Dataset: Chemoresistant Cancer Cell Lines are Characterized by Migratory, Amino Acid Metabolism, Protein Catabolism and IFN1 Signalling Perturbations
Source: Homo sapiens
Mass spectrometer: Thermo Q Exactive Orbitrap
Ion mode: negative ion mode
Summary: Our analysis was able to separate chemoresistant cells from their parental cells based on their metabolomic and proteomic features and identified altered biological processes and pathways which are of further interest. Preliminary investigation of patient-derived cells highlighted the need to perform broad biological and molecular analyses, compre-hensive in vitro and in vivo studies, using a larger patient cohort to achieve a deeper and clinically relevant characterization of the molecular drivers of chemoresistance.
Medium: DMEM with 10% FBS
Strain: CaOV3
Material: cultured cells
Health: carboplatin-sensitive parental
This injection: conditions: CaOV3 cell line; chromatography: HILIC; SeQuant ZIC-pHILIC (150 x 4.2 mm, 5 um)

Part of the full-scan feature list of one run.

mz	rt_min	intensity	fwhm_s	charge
608.5961	15.66	8.8e5	9	-
486.6634	15.66	8.3e5	18	-
606.5995	15.66	8.0e5	9	-
460.6926	15.66	7.8e5	7	-
257.1140	15.66	6.9e5	7	-
356.8239	15.66	5.8e5	8	-
282.9493	15.66	5.7e5	25	-
656.6010	15.66	5.5e5	5	-
145.0276	15.66	5.3e5	5	-
332.8455	15.68	4.9e6	15	-
310.7900	15.68	4.6e6	33	-
306.7959	15.68	4.3e6	33	-
194.8729	15.68	4.3e6	19	-
120.9485	15.68	3.8e6	24	-
396.8426	15.68	3.4e6	15	-
336.8396	15.68	3.2e6	16	-
272.8422	15.68	2.9e6	15	-
234.8685	15.68	2.6e6	15	-
394.8457	15.68	2.5e6	15	-
312.7871	15.68	1.5e6	24	-
432.7231	15.68	1.4e6	7	1
355.0649	15.68	9.7e5	8	-
530.6739	15.68	8.7e5	7	-
338.8366	15.68	8.5e5	13	-
552.6347	15.68	7.4e5	11	-
461.7010	15.68	7.2e5	5	-
590.6301	15.68	6.8e5	9	-
462.7010	15.68	6.6e5	5	-
534.6692	15.68	5.7e5	10	-
413.0232	15.68	5.5e5	6	-
592.6272	15.68	5.4e5	5	-
314.8089	15.69	3.0e6	8	-
254.8284	15.69	2.5e6	10	-
297.1063	15.69	1.9e6	10	1
160.8417	15.69	1.8e6	7	-
398.8399	15.69	1.6e6	13	-
274.8392	15.69	1.2e6	14	-
472.7158	15.69	9.5e5	5	-
596.6463	15.69	9.2e5	5	-
238.8629	15.69	8.4e5	15	-
